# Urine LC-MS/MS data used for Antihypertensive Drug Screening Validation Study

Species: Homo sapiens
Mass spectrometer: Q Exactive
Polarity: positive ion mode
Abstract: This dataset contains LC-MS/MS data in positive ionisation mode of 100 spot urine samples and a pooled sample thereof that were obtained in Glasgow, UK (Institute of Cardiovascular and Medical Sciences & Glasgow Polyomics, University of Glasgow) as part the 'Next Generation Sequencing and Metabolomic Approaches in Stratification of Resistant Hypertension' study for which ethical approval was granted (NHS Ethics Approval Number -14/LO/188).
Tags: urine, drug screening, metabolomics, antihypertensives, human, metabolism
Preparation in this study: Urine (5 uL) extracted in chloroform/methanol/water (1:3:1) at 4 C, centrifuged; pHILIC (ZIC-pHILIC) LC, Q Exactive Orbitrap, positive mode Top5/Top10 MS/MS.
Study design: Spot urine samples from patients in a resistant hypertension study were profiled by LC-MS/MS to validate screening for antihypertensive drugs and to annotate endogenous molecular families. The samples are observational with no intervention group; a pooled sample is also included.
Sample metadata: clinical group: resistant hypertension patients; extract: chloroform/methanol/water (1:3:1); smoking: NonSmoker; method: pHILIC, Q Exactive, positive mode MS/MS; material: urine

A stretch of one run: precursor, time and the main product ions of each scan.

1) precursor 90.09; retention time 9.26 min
70.0651 ... 107
72.0806 ... 999
90.0914 ... 483

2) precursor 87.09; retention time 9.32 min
53.0390 ... 78
70.0651 ... 999
87.0920 ... 234

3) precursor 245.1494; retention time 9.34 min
58.0653 ... 171
59.0731 ... 22
60.0810 ... 59
70.0652 ... 515
100.0758 ... 91
114.0543 ... 70
125.1065 ... 23
144.1015 ... 31
245.1488 ... 999

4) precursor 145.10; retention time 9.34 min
58.0653 ... 101
59.0689 ... 66
62.9291 ... 999
85.0837 ... 110
103.9553 ... 55
121.9656 ... 954

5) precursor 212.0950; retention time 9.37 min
53.0023 ... 25
58.0653 ... 153
59.0494 ... 25
70.0650 ... 17
72.0807 ... 117
88.0754 ... 33
90.0915 ... 104
123.0111 ... 133
141.0227 ... 7
168.0682 ... 47
212.0960 ... 999

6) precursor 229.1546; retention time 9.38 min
58.0653 ... 119
59.0731 ... 29
60.0811 ... 68
70.0651 ... 696
96.0811 ... 87
114.0555 ... 40
142.0867 ... 272
229.1535 ... 999

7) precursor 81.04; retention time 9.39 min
53.9978 ... 320
54.0343 ... 999

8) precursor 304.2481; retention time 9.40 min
55.0544 ... 93
69.0701 ... 691
111.1165 ... 999
128.0699 ... 79
199.1688 ... 109

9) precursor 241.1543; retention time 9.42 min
58.0653 ... 315
70.0652 ... 56
84.0804 ... 142
121.0281 ... 31
128.1072 ... 31
196.0961 ... 42
241.1534 ... 999

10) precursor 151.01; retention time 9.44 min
64.9275 ... 502
89.0596 ... 50
123.9650 ... 84
127.9957 ... 999
151.0115 ... 164

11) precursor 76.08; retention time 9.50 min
58.0655 ... 999
59.0731 ... 588

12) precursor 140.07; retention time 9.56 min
96.0444 ... 999
98.9841 ... 46
140.0712 ... 867

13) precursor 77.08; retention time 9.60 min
59.0689 ... 999
60.0767 ... 638
77.0789 ... 301

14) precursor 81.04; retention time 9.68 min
53.9979 ... 278
54.0344 ... 999

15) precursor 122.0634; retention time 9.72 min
53.0027 ... 43
58.0656 ... 999
61.0109 ... 183
62.9900 ... 50
79.0212 ... 133
122.0639 ... 64

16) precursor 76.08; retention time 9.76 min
58.0656 ... 999
59.0731 ... 631

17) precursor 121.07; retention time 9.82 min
58.0652 ... 347
59.0689 ... 999
103.0586 ... 56
104.0664 ... 103
121.0686 ... 537

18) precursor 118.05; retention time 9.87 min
58.0653 ... 999
59.0732 ... 563

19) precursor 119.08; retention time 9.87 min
58.0652 ... 707
59.0688 ... 999
59.0731 ... 369
60.0767 ... 555

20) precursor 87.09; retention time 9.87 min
53.0389 ... 135
58.0651 ... 48
70.0651 ... 999
87.0920 ... 148

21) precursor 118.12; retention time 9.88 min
58.0655 ... 999
59.0731 ... 571

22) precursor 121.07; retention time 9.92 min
58.0653 ... 352
59.0625 ... 124
59.0689 ... 973
61.0399 ... 999
103.0587 ... 55
104.0661 ... 97
121.0686 ... 511

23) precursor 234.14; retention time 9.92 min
62.9291 ... 390
169.8714 ... 52
187.8833 ... 999
210.8999 ... 445

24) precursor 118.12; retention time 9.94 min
58.0653 ... 999
59.0733 ... 571

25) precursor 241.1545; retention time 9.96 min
58.0653 ... 350
70.0652 ... 79
84.0805 ... 155
98.0962 ... 25
128.1071 ... 31
144.1015 ... 17
196.0965 ... 61
241.1536 ... 999

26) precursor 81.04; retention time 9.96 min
53.9979 ... 325
54.0344 ... 999

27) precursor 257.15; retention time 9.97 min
58.0656 ... 42
74.0966 ... 158
123.0109 ... 44
140.0681 ... 999
212.0956 ... 479
257.1490 ... 48

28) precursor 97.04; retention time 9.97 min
70.0656 ... 999
73.9594 ... 490
97.0395 ... 952

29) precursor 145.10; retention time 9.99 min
62.9290 ... 967
103.9552 ... 48
121.9656 ... 999

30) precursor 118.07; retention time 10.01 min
58.0653 ... 999
59.0732 ... 621

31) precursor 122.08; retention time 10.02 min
58.0656 ... 275
61.0398 ... 999
62.0371 ... 351
62.0431 ... 556

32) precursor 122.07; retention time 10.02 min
58.0653 ... 249
61.0399 ... 999
62.0371 ... 379
62.0432 ... 768
122.0704 ... 75

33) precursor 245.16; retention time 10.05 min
70.0651 ... 925
71.0493 ... 116
71.0606 ... 374
72.0805 ... 94
114.0658 ... 84
115.0860 ... 140
116.0700 ... 83
125.1078 ... 70
157.0965 ... 109
158.0815 ... 307
175.1078 ... 90
198.0459 ... 57
214.1203 ... 94
245.1614 ... 999

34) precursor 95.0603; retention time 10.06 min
53.9978 ... 999
54.0343 ... 500
68.0497 ... 60
95.0601 ... 376

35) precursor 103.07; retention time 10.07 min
61.0399 ... 999
62.0371 ... 305
62.0431 ... 507
75.0999 ... 52

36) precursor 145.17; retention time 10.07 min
62.9290 ... 999
103.9554 ... 61
121.9656 ... 944

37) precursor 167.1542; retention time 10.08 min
70.0650 ... 88
96.0810 ... 44
97.0758 ... 21
98.0962 ... 25
109.0765 ... 21
111.0910 ... 37
119.8734 ... 19
122.0960 ... 24
123.0912 ... 107
125.1077 ... 154
126.1281 ... 33
138.1157 ... 41
139.1231 ... 166
167.1544 ... 999

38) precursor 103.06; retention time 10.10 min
61.0399 ... 999
62.0371 ... 311
62.0431 ... 485

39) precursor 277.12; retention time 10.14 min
116.0474 ... 424
140.0680 ... 300
160.0371 ... 999
233.9997 ... 43

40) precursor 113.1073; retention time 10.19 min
53.0390 ... 57
58.0653 ... 121
70.0651 ... 999
72.0805 ... 82
81.0573 ... 64
95.0602 ... 77
96.0810 ... 525
113.1070 ... 368

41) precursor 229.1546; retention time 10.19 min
58.0654 ... 103
60.0812 ... 57
70.0652 ... 644
96.0803 ... 63
114.0548 ... 42
142.0867 ... 283
229.1536 ... 999

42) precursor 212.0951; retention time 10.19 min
53.0024 ... 22
58.0653 ... 151
59.0496 ... 29
70.0650 ... 21
72.0807 ... 123
88.0756 ... 34
90.0915 ... 81
123.0110 ... 122
141.0212 ... 24
168.0686 ... 36
171.1137 ... 8
212.0961 ... 999

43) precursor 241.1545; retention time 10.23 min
56.9647 ... 35
58.0653 ... 336
70.0652 ... 75
84.0804 ... 134
128.1072 ... 37
135.0084 ... 27
196.0966 ... 65
241.1535 ... 999

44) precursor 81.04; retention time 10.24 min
53.9979 ... 313
54.0344 ... 999

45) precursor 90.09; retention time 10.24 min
70.0650 ... 113
72.0806 ... 999
90.0914 ... 448

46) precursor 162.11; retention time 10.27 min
58.0653 ... 743
59.0733 ... 242
61.0398 ... 31
100.0756 ... 30
162.1121 ... 999

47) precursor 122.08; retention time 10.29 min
58.0656 ... 55
61.0399 ... 999
62.0370 ... 426
62.0431 ... 490

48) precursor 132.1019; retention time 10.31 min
69.0336 ... 110
87.0443 ... 999
88.0753 ... 118
114.0913 ... 334
132.1013 ... 574

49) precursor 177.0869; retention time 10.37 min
70.0649 ... 405
71.0493 ... 999
131.0819 ... 157
134.0803 ... 52
160.0605 ... 45

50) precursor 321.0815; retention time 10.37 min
71.0493 ... 98
85.0279 ... 118
95.0127 ... 49
99.0438 ... 356
127.0385 ... 267
141.0180 ... 158
145.0493 ... 999

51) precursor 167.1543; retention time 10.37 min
70.0650 ... 98
98.0962 ... 40
109.0765 ... 28
110.0839 ... 41
122.0960 ... 31
123.0912 ... 104
124.1000 ... 29
124.1118 ... 23
125.1072 ... 129
126.1281 ... 29
137.1067 ... 43
138.1142 ... 20
139.1232 ... 137
167.1544 ... 999

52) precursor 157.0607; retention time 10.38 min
81.0449 ... 54
82.0527 ... 446
83.0601 ... 340
111.0554 ... 999
113.1070 ... 55
157.0610 ... 314

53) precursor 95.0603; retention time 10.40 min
53.9978 ... 999
54.0343 ... 534
68.0497 ... 107
95.0602 ... 923

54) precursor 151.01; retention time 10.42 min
64.9275 ... 672
89.0596 ... 55
123.9637 ... 63
127.9958 ... 999
151.0115 ... 203

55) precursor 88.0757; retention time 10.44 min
70.0651 ... 675
71.0493 ... 30
71.0686 ... 34
88.0755 ... 999

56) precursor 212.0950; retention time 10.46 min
53.0024 ... 20
58.0653 ... 168
59.0496 ... 28
70.0650 ... 18
72.0807 ... 126
88.0758 ... 32
90.0916 ... 85
123.0111 ... 150
168.0679 ... 52
212.0961 ... 999

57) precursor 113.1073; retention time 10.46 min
56.0498 ... 54
58.0652 ... 103
70.0651 ... 999
95.0602 ... 65
96.0811 ... 544
113.1069 ... 310

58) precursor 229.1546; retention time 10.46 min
58.0656 ... 87
60.0811 ... 53
70.0650 ... 999
96.0810 ... 70
114.0555 ... 41
132.0652 ... 58
142.0866 ... 263
229.1538 ... 919

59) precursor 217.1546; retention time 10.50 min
56.0498 ... 58
67.0540 ... 57
84.0805 ... 999
130.0857 ... 116
130.1221 ... 61
175.1430 ... 77
217.1537 ... 904

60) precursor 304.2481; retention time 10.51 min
53.0025 ... 77
55.0545 ... 129
69.0701 ... 763
111.1166 ... 999
199.1692 ... 110

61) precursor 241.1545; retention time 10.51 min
58.0653 ... 380
70.0651 ... 79
84.0805 ... 153
128.1072 ... 37
196.0964 ... 40
241.1536 ... 999

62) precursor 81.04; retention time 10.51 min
53.9978 ... 241
54.0340 ... 999

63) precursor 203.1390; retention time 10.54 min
58.0656 ... 123
72.0445 ... 85
84.0811 ... 441
98.0603 ... 60
100.0755 ... 999
112.1119 ... 486
126.0915 ... 110
129.1379 ... 366
162.0766 ... 94
203.1383 ... 350

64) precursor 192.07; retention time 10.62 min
69.0335 ... 46
86.0598 ... 999
147.0533 ... 107
147.0770 ... 127

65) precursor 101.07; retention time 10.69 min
59.0607 ... 999
60.0448 ... 88
83.0686 ... 286

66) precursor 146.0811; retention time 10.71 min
82.0654 ... 739
100.0756 ... 999
146.0805 ... 488

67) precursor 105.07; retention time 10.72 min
58.0656 ... 381
59.0625 ... 133
59.0688 ... 999

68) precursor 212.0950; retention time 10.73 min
53.0023 ... 16
58.0653 ... 147
59.0496 ... 28
70.0650 ... 9
72.0807 ... 114
88.0755 ... 36
90.0915 ... 84
123.0110 ... 147
168.0682 ... 47
212.0960 ... 999

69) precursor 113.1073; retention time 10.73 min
58.0656 ... 91
70.0650 ... 999
72.0805 ... 58
81.0572 ... 59
96.0809 ... 591
113.1069 ... 260

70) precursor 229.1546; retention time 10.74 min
58.0655 ... 100
60.0810 ... 50
68.0497 ... 42
70.0650 ... 999
96.0809 ... 72
114.0554 ... 42
132.0652 ... 43
142.0866 ... 241
229.1538 ... 964

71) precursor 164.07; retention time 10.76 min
61.0109 ... 690
73.0106 ... 103
87.0442 ... 272
100.0244 ... 209
101.0060 ... 96
118.0350 ... 130
119.0165 ... 313
147.0479 ... 999

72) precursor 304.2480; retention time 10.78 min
53.0028 ... 65
55.0544 ... 131
69.0700 ... 814
111.1164 ... 999
199.1687 ... 128

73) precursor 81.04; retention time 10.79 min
53.9978 ... 367
54.0343 ... 999

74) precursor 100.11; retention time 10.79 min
55.0544 ... 63
67.0421 ... 56
72.0805 ... 75
82.0653 ... 999
100.1116 ... 103

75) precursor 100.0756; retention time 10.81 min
67.0414 ... 67
72.0806 ... 78
82.0654 ... 999
100.0755 ... 418

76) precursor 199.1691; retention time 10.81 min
53.0023 ... 98
55.0543 ... 148
69.0701 ... 999
111.1166 ... 713

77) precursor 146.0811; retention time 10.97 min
67.0414 ... 47
82.0648 ... 620
100.0757 ... 999
146.0805 ... 435

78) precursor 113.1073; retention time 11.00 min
58.0655 ... 96
70.0650 ... 999
72.0805 ... 70
81.0572 ... 77
95.0601 ... 73
96.0809 ... 560
113.1069 ... 261

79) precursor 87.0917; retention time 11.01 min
53.0391 ... 117
58.0651 ... 52
70.0651 ... 999
87.0912 ... 138

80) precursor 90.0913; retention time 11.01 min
70.0650 ... 103
72.0805 ... 999
90.0913 ... 509

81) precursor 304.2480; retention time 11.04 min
53.0024 ... 65
55.0545 ... 124
69.0701 ... 804
111.1165 ... 999
199.1690 ... 125

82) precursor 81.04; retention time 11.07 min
53.9979 ... 428
54.0341 ... 999

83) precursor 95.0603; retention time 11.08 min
53.9978 ... 999
54.0343 ... 587
68.0492 ... 148
95.0601 ... 917

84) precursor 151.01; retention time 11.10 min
64.9275 ... 426
89.0596 ... 98
109.9635 ... 43
110.0697 ... 42
127.9958 ... 999
151.0115 ... 114

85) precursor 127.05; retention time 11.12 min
81.0449 ... 999
84.0811 ... 189
127.0508 ... 190

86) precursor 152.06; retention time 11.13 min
50.0753 ... 41
55.0292 ... 53
65.0388 ... 50
68.9108 ... 51
69.0700 ... 66
85.9048 ... 55
109.0754 ... 110
110.0347 ... 138
110.0599 ... 113
122.8649 ... 54
128.0454 ... 53
152.0571 ... 999

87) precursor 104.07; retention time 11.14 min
58.0653 ... 999
86.0598 ... 109
104.0702 ... 214

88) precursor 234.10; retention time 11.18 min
62.9290 ... 427
144.9932 ... 50
169.8716 ... 59
187.8832 ... 999
198.0750 ... 126
210.8998 ... 474

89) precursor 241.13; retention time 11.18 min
74.0965 ... 45
83.0601 ... 216
95.0601 ... 44
96.0676 ... 50
109.0764 ... 195
124.0868 ... 999
125.1065 ... 40
136.0861 ... 47
170.0931 ... 250
195.1233 ... 51
224.1025 ... 318
241.1285 ... 112

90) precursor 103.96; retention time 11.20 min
58.0653 ... 999
86.0597 ... 48

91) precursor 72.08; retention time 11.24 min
55.0544 ... 185
56.0498 ... 13
57.0575 ... 104
72.0811 ... 999
